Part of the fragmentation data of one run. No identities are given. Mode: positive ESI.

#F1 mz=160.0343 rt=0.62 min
mz,intensity
63.9984,4
65.9942,4
79.0217,72
80.0209,20
80.0251,61
81.0175,100
82.0208,65

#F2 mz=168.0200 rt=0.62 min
mz,intensity
61.0113,20
62.0191,10
62.9906,65
78.0139,100
79.0217,39
80.0096,8
90.9480,5
99.0113,5
108.0165,31
114.9861,19
123.9914,14
134.9198,6
134.9561,45
138.0181,16
144.9878,24
145.9858,7
150.9510,41
152.9667,25

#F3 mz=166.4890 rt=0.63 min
mz,intensity
61.0113,21
62.0191,15
62.9905,61
78.0138,100
79.0216,47
113.9882,8
114.9862,13
115.9839,9
122.9936,11
123.9914,12
132.9606,25
134.9564,18
143.9901,13
144.9880,14
148.9555,23
150.9515,16
150.9712,11
152.9661,11

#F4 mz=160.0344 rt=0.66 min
mz,intensity
63.9983,4
65.9941,4
79.0216,70
80.0208,20
80.0250,62
81.0174,100
82.0207,63

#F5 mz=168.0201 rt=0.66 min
mz,intensity
61.0113,22
62.0191,10
62.9905,64
78.0138,100
79.0216,36
80.0096,7
99.0112,6
108.0164,32
114.9860,18
123.9912,15
129.0125,6
134.9195,7
134.9559,42
138.0180,18
144.9877,25
145.9855,7
150.9509,40
152.9664,24

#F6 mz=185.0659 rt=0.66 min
mz,intensity
61.0113,5
62.0191,18
62.9906,21
65.0061,29
78.0138,49
79.0216,46
107.0525,100
114.9861,8
115.9850,11
123.9912,9
124.9913,37
144.9875,9
145.9866,24
152.9509,6
153.9593,24
154.9931,16
168.9614,7
170.9610,8

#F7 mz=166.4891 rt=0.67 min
mz,intensity
61.0113,18
62.0191,27
62.9905,66
78.0138,100
79.0216,47
113.9882,12
114.9859,15
115.9840,10
123.9911,14
124.9897,10
132.9607,28
134.9561,15
143.9902,16
144.9876,10
148.9558,25
150.9515,18
150.9714,14
152.9664,9

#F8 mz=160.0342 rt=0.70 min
mz,intensity
63.9984,4
65.9941,4
79.0217,73
80.0210,21
80.0251,62
81.0175,100
82.0208,63

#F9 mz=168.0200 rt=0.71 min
mz,intensity
61.0113,20
62.0191,10
62.9906,62
78.0138,100
79.0216,35
80.0096,6
90.9480,5
108.0165,31
114.9860,15
123.9914,15
129.0127,4
134.9199,5
134.9560,42
138.0180,19
144.9877,21
145.9856,6
150.9510,42
152.9666,22

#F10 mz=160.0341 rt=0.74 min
mz,intensity
63.9982,4
65.9940,5
79.0215,79
80.0208,21
80.0249,68
81.0173,100
82.0206,68

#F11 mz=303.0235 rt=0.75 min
mz,intensity
55.9350,10
61.0112,35
62.0190,96
63.0184,8
63.0223,15
71.9298,11
72.9376,8
134.9192,8
137.0119,12
162.9445,11
165.0062,48
180.9551,9
183.0170,10
223.9432,45
224.9106,18
224.9452,100
225.0084,31
242.9562,15

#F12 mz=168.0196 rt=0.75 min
mz,intensity
61.0112,22
62.0191,10
62.9905,65
64.9863,5
78.0137,100
79.0215,41
80.0095,6
108.0163,36
114.9860,15
123.9911,15
129.0124,7
134.9194,7
134.9558,42
138.0178,22
144.9875,27
145.9853,8
150.9508,41
152.9663,24

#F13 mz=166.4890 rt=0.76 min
mz,intensity
61.0113,15
62.0190,18
62.9905,47
78.0137,100
79.0216,43
113.9882,7
114.9861,17
122.9936,8
123.9911,10
124.9897,10
132.9605,16
134.9558,7
143.9897,9
144.9878,5
148.9559,18
150.9510,16
150.9712,11
152.9662,6

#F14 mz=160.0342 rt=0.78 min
mz,intensity
63.9984,4
65.9941,4
79.0217,73
80.0209,22
80.0250,64
81.0174,100
82.0207,68

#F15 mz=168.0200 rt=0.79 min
mz,intensity
61.0113,22
62.0191,10
62.9905,64
78.0138,100
79.0215,39
80.0096,7
99.0113,5
108.0164,37
114.9859,16
123.9912,17
129.0124,6
131.0067,5
134.9195,7
134.9559,41
138.0179,19
144.9876,24
150.9509,37
152.9665,26

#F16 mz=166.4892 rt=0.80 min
mz,intensity
61.0113,27
62.0192,22
62.9906,52
78.0139,100
79.0217,53
114.9863,9
115.9842,15
123.9914,25
124.9904,13
132.9610,24
134.9560,16
143.9904,18
144.9879,9
148.9557,22
150.9515,14
150.9709,9
152.9666,9
153.9591,9

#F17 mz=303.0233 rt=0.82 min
mz,intensity
55.9349,10
61.0111,31
62.0189,99
63.0186,9
63.0223,24
71.9295,14
137.0112,14
161.9419,9
165.0059,56
179.9531,13
180.9545,12
183.0167,10
223.9429,50
224.9106,16
224.9447,100
225.0092,45
241.9542,9
242.9544,18

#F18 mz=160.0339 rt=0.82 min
mz,intensity
63.9983,4
65.9941,3
79.0216,73
80.0209,23
80.0250,67
81.0174,100
82.0207,67

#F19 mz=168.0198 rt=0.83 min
mz,intensity
61.0113,22
62.0192,10
62.9906,71
72.9376,5
78.0139,100
79.0216,38
80.0096,6
108.0165,43
114.9860,18
123.9913,15
129.0127,7
134.9197,6
134.9560,42
138.0181,20
144.9878,23
145.9854,7
150.9510,38
152.9666,24

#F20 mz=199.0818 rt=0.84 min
mz,intensity
57.0706,15
65.0061,100
74.0971,4
76.8955,3
79.0213,3
93.0080,3
121.0680,83
124.9229,3
126.8744,3

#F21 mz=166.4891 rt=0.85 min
mz,intensity
61.0112,26
62.0190,24
62.9905,69
78.0138,100
79.0216,66
88.9528,13
114.9862,22
115.9839,14
123.9915,14
124.9904,29
132.9602,26
134.9560,16
143.9901,18
144.9878,14
148.9556,21
150.9511,20
150.9715,13
153.9591,13

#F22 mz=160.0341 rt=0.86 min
mz,intensity
63.9984,4
65.9942,5
79.0218,74
80.0210,23
80.0251,65
81.0175,100
82.0208,69
118.0015,4

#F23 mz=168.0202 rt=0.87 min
mz,intensity
61.0113,22
62.0191,9
62.9906,64
78.0138,100
79.0216,40
80.0097,6
99.0114,7
108.0165,43
114.9861,14
123.9913,17
131.0069,5
134.9199,6
134.9561,42
138.0181,25
144.9878,25
145.9856,5
150.9510,43
152.9666,27

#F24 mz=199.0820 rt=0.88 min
mz,intensity
57.0705,35
65.0061,26
79.0214,4
121.0680,100

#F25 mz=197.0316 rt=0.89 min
mz,intensity
56.9655,16
57.0706,43
79.0218,22
102.9524,7
107.0001,30
116.0053,100
119.9190,7
128.0235,15
134.9564,12
134.9783,11
137.0014,8
137.0287,85
146.0071,13
146.0338,11
150.9519,10
158.0251,17
167.0306,40
180.9665,43

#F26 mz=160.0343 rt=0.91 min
mz,intensity
63.9985,4
65.9941,4
79.0217,75
80.0209,23
80.0251,63
81.0174,100
82.0207,63
118.0017,4

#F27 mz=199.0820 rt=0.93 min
mz,intensity
57.0705,35
65.0061,16
79.0216,4
121.0679,100

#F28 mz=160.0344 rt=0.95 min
mz,intensity
63.9982,4
65.9942,4
79.0217,77
80.0209,21
80.0251,68
81.0174,100
82.0207,66
118.0013,6

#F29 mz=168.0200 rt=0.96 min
mz,intensity
61.0113,23
62.0192,11
62.9905,69
78.0138,100
79.0216,39
80.0097,6
99.0112,9
108.0164,46
114.9860,15
123.9913,15
129.0127,7
134.9198,7
134.9560,46
138.0180,24
144.9878,23
145.9854,7
150.9510,39
152.9665,24

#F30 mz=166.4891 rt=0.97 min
mz,intensity
61.0113,26
62.0191,33
62.9905,54
78.0138,100
79.0216,60
84.9601,17
88.9528,12
114.9859,17
116.0051,11
124.9913,19
132.9608,18
134.9555,14
145.9857,17
148.9550,23
150.9509,20
150.9714,11
153.9590,10
157.0112,14

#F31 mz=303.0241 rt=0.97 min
mz,intensity
61.0113,25
62.0191,82
63.0188,8
63.0224,24
71.9298,8
72.9376,8
119.1027,7
137.0112,8
151.9591,10
155.0227,7
165.0066,54
180.9558,10
223.9432,49
224.9111,15
224.9455,100
225.0091,38
241.9531,7
242.9558,15

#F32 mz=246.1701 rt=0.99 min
mz,intensity
79.0216,9
88.9527,4
101.0033,11
107.9500,4
134.9194,21
137.9432,6
149.9427,6
152.0170,3
152.9304,6
159.0067,18
167.9534,41
168.9908,7
185.9639,100
186.9273,9
187.0015,41
218.9297,4

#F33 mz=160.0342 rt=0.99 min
mz,intensity
63.9985,5
65.9941,5
79.0218,71
80.0210,22
80.0251,62
81.0175,100
82.0208,63
118.0014,6

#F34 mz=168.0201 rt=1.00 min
mz,intensity
61.0112,23
62.0191,10
62.9905,65
78.0138,100
79.0215,40
99.0113,6
108.0164,41
114.9859,16
123.9912,13
129.0127,6
131.0069,7
134.9195,8
134.9559,43
138.0180,23
144.9876,21
145.9857,5
150.9509,41
152.9664,24

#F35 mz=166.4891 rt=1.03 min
mz,intensity
61.0112,24
62.0191,36
62.9905,67
78.0138,100
79.0217,72
84.9601,20
88.9528,20
114.9860,27
115.9843,19
123.9914,13
124.9909,23
132.9607,24
134.9562,14
145.9861,14
148.9550,15
150.9512,26
150.9709,12
153.9592,14

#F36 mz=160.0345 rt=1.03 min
mz,intensity
63.9984,5
79.0215,70
80.0208,20
80.0249,63
81.0173,100
82.0206,63
118.0014,8

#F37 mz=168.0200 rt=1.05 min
mz,intensity
61.0112,24
62.0190,12
62.9905,63
78.0138,100
79.0215,39
80.0096,7
99.0109,7
108.0164,53
114.9860,19
123.9911,13
129.0126,10
134.9195,8
134.9558,45
138.0180,24
144.9877,22
145.9858,7
150.9509,41
152.9666,23

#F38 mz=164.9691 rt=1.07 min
mz,intensity
61.0111,4
62.0191,69
79.0217,92
84.9600,17
114.9860,100
122.9936,8
123.9913,99
134.9197,26
144.9878,39
150.9508,36
152.9302,9

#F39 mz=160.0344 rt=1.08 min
mz,intensity
63.9983,4
65.9941,4
79.0216,73
80.0209,20
80.0250,64
81.0174,100
82.0207,69
108.9960,5
116.0047,5
118.0015,9

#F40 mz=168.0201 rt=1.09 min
mz,intensity
61.0114,22
62.0192,10
62.9906,70
78.0139,100
79.0217,36
80.0097,6
99.0114,7
108.0166,51
114.9861,16
123.9916,14
129.0130,8
131.0072,7
134.9197,8
134.9562,42
138.0183,25
144.9880,21
150.9512,43
152.9668,24

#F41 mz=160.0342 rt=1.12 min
mz,intensity
63.9983,3
65.9941,5
79.0217,73
80.0209,24
80.0251,64
81.0174,100
82.0207,60
108.9964,4
116.0051,7
118.0013,9

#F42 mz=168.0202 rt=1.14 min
mz,intensity
61.0113,23
62.0190,10
62.9905,66
78.0138,100
79.0215,41
80.0095,7
99.0113,9
108.0164,49
114.9859,19
123.9913,17
129.0125,9
134.9199,10
134.9559,45
138.0180,26
144.9877,21
145.9856,6
150.9508,46
152.9666,23

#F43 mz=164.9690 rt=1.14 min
mz,intensity
61.0112,4
62.0191,66
79.0216,86
84.9600,17
105.9804,6
114.9861,100
115.9797,3
122.9933,4
123.9914,88
134.9195,27
144.9876,32
149.9434,4
150.9509,37
152.9302,7

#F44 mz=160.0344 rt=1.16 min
mz,intensity
65.9940,5
79.0216,70
80.0208,17
80.0250,57
81.0173,100
82.0206,65
108.9960,4
116.0050,6
118.0015,11

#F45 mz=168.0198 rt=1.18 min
mz,intensity
61.0113,22
62.0191,11
62.9906,65
78.0139,100
79.0216,38
80.0095,6
99.0112,9
108.0165,54
114.9860,20
123.9915,13
129.0129,10
134.9196,9
134.9560,40
138.0180,31
144.9878,21
145.9855,6
150.9511,39
152.9666,26

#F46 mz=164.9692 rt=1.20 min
mz,intensity
55.9358,4
61.0114,7
62.0192,62
79.0217,93
82.8887,4
84.9600,24
105.9811,7
113.9883,6
114.9861,100
115.9813,4
116.9092,4
123.9914,94
134.9200,26
144.9877,40
150.9512,35
152.9303,6
162.9133,4

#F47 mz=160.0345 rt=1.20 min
mz,intensity
63.9984,4
65.9940,4
72.0813,3
79.0216,71
80.0208,22
80.0250,60
81.0174,100
82.0206,62
116.0051,5
118.0014,10

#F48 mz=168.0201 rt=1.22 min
mz,intensity
61.0112,23
62.0191,13
62.9905,62
72.9376,7
78.0138,100
79.0216,47
80.0095,7
99.0113,7
108.0164,56
114.9861,16
123.9912,19
129.0128,7
134.9197,13
134.9558,42
138.0180,31
144.9877,24
150.9509,40
152.9664,25

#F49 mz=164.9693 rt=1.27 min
mz,intensity
61.0111,5
62.0191,66
79.0216,100
84.9601,28
90.9479,5
102.9701,6
105.9807,8
114.9860,98
122.9936,5
123.9912,94
134.9195,26
144.9879,56
150.9506,39
152.9301,13

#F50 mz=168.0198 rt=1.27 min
mz,intensity
61.0113,19
62.0192,10
62.9906,59
78.0139,100
79.0216,38
80.0096,6
108.0165,57
114.9861,14
123.9914,18
129.0125,9
131.0073,8
134.9200,14
134.9560,36
138.0180,34
144.9878,23
145.9856,6
150.9510,40
152.9667,20

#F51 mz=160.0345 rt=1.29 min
mz,intensity
63.9984,4
72.0813,3
79.0216,84
80.0209,24
80.0250,65
81.0174,100
82.0207,67
106.9999,3
108.9961,3
116.0050,9
118.0011,12

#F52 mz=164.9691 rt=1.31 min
mz,intensity
61.0111,6
62.0191,68
79.0216,98
84.9600,27
86.9561,8
90.9797,4
114.9860,95
123.9913,100
134.9193,26
144.9876,34
150.9509,38
152.9299,8

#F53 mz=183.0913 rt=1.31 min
mz,intensity
72.9375,5
79.0216,12
84.9600,7
97.9689,4
113.9634,24
113.9884,4
114.9857,6
115.9801,4
123.9920,6
125.9296,3
131.9740,12
141.9578,4
144.9881,5
154.9472,9
155.9741,4
159.9682,7
161.0026,10
183.0916,100

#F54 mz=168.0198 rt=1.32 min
mz,intensity
61.0113,26
62.0191,13
62.9905,67
78.0137,100
79.0215,43
80.0095,8
90.9478,8
108.0164,60
114.9860,17
123.9913,15
129.0126,12
131.0070,9
134.9194,13
134.9559,46
138.0178,39
144.9876,29
150.9508,44
152.9665,22

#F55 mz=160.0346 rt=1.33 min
mz,intensity
55.9350,3
63.9983,4
65.9941,3
72.0812,4
79.0217,71
80.0209,19
80.0250,61
81.0174,100
82.0207,57
88.0003,3
107.0000,5
116.0053,13
117.0027,5
118.0015,14

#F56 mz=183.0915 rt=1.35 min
mz,intensity
51.9148,4
62.0191,5
72.9378,8
79.0217,17
84.9603,9
105.0340,6
113.9638,26
114.9860,9
115.9808,5
123.9907,7
131.9745,17
141.9582,9
154.9466,14
159.9690,14
161.0022,19
172.9568,7
183.0915,100

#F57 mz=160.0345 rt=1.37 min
mz,intensity
63.9983,5
65.9940,5
72.0813,4
79.0216,72
80.0209,19
80.0250,65
81.0174,100
82.0207,63
107.0002,7
108.9967,4
116.0052,18
117.0028,3
118.0014,14

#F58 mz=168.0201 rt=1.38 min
mz,intensity
61.0114,29
62.0191,10
62.9906,69
78.0139,100
79.0216,40
90.9479,7
99.0113,13
108.0165,59
114.9860,12
123.9913,20
129.0128,16
134.9198,16
134.9561,42
138.0182,31
144.9878,23
150.9511,39
152.9304,7
152.9668,27

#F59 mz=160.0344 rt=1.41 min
mz,intensity
55.9349,4
65.9941,5
79.0217,71
80.0209,17
80.0250,58
81.0174,100
82.0207,56
106.9998,6
108.9962,3
116.0052,16
117.0025,4
118.0014,13

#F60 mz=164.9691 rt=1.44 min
mz,intensity
62.0191,64
79.0216,98
84.9599,44
86.9559,9
90.9479,6
102.9700,6
105.9805,10
113.9883,9
114.9860,100
115.9812,6
116.9088,6
123.9913,97
134.9192,34
137.0114,6
144.9875,39
150.9509,35
152.9304,8
156.8070,5

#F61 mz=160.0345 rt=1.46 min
mz,intensity
55.9351,5
63.9983,5
65.9940,6
72.0812,3
79.0217,71
80.0209,24
80.0250,60
81.0174,100
82.0207,56
86.0039,4
106.9999,6
108.9960,5
116.0052,23
117.0029,5
118.0013,19

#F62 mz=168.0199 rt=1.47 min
mz,intensity
61.0113,31
62.0190,12
62.9905,56
72.9377,9
78.0138,100
79.0215,52
80.0096,9
108.0164,72
114.9860,12
123.9913,12
129.0126,10
134.9192,18
134.9561,43
138.0179,39
144.9874,24
150.9508,46
152.9299,9
152.9664,23

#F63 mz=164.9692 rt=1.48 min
mz,intensity
61.0113,13
62.0192,70
67.0773,5
79.0217,81
84.9601,75
86.9561,8
87.0256,5
113.9880,7
114.9860,100
123.9914,96
134.9196,25
144.9880,40
150.9507,40
152.9300,10

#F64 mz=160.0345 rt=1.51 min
mz,intensity
55.9351,4
63.9985,4
65.9941,4
72.0813,3
79.0217,69
80.0209,28
80.0251,58
81.0175,100
82.0207,63
106.9999,5
108.9963,8
116.0052,28
117.0029,3
118.0016,14
118.9998,4

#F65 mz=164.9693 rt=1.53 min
mz,intensity
62.0191,64
79.0216,95
84.9601,74
95.0093,6
103.0063,7
114.9859,97
122.0973,7
123.9913,100
134.9196,20
144.9874,48
150.9513,45
152.9302,10

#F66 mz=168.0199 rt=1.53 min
mz,intensity
61.0113,27
62.0190,11
62.9905,62
78.0137,100
79.0215,51
80.0095,10
90.9479,11
99.0113,9
108.0163,67
114.9860,11
123.9911,19
134.9195,21
134.9558,48
138.0179,41
144.9875,32
150.9507,36
152.9299,10
152.9662,28

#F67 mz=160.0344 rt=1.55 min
mz,intensity
55.9350,7
56.9354,4
65.9943,3
72.0812,6
72.9376,5
79.0216,74
80.0208,23
80.0250,64
81.0174,100
82.0207,63
106.9997,12
108.9961,6
113.9637,4
116.0051,28
117.0031,9
118.0012,14
127.0069,3
147.9636,4

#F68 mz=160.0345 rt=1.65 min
mz,intensity
55.9351,9
56.9354,5
65.9940,5
72.0813,5
79.0216,91
80.0209,21
80.0250,80
81.0174,100
82.0207,67
86.0037,4
106.9999,11
108.9957,8
113.9635,6
116.0052,57
117.0029,11
118.0013,22
125.0106,4
131.9741,5

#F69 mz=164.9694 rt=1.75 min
mz,intensity
62.0191,59
79.0217,80
84.9600,100
86.9560,10
102.9699,9
114.9861,82
123.9912,68
134.9196,15
144.9877,43
150.9513,33
152.9298,10

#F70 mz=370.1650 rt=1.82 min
mz,intensity
84.9603,18
158.9272,15
186.9222,19
188.0700,10
204.9328,23
214.9171,28
222.9435,7
232.9277,100
238.0238,8
250.9385,60
292.9307,36
310.9418,19
370.1642,30

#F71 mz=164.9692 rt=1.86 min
mz,intensity
55.9374,6
62.0191,45
67.0347,6
79.0217,45
81.0914,5
84.9601,100
86.9560,7
86.9640,10
102.9704,13
103.0056,6
114.9860,60
123.9914,55
134.9197,19
137.0113,7
144.9877,26
150.9508,14

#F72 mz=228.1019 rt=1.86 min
mz,intensity
76.0752,5
81.0686,5
92.0718,5
98.9843,23
127.0151,16
129.9003,5
146.9597,6
155.0470,15
183.0781,22
213.0449,5
213.0778,8
228.1018,100

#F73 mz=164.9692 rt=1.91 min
mz,intensity
52.8992,6
56.9654,7
62.0190,30
79.0215,42
81.9311,7
84.9599,100
86.9560,13
86.9637,7
102.9700,11
105.9800,7
114.9860,72
123.9914,55
134.9194,9
144.9875,27
150.9506,22

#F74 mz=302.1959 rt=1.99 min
mz,intensity
55.9350,4
61.0112,6
62.0191,90
71.9297,9
72.9376,6
90.9479,7
105.9172,3
118.9245,5
133.9484,4
134.9193,5
151.9585,8
161.9430,11
178.9457,4
179.9538,14
223.9431,100
224.9455,6
241.9541,16
267.1590,5

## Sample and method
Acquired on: LTQ Orbitrap
Material: pure plant-isolated natural compound
Method: positive mode, LTQ Orbitrap
Run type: standard
Study: MSMS-Chooser-[PF017811-01]
MassIVE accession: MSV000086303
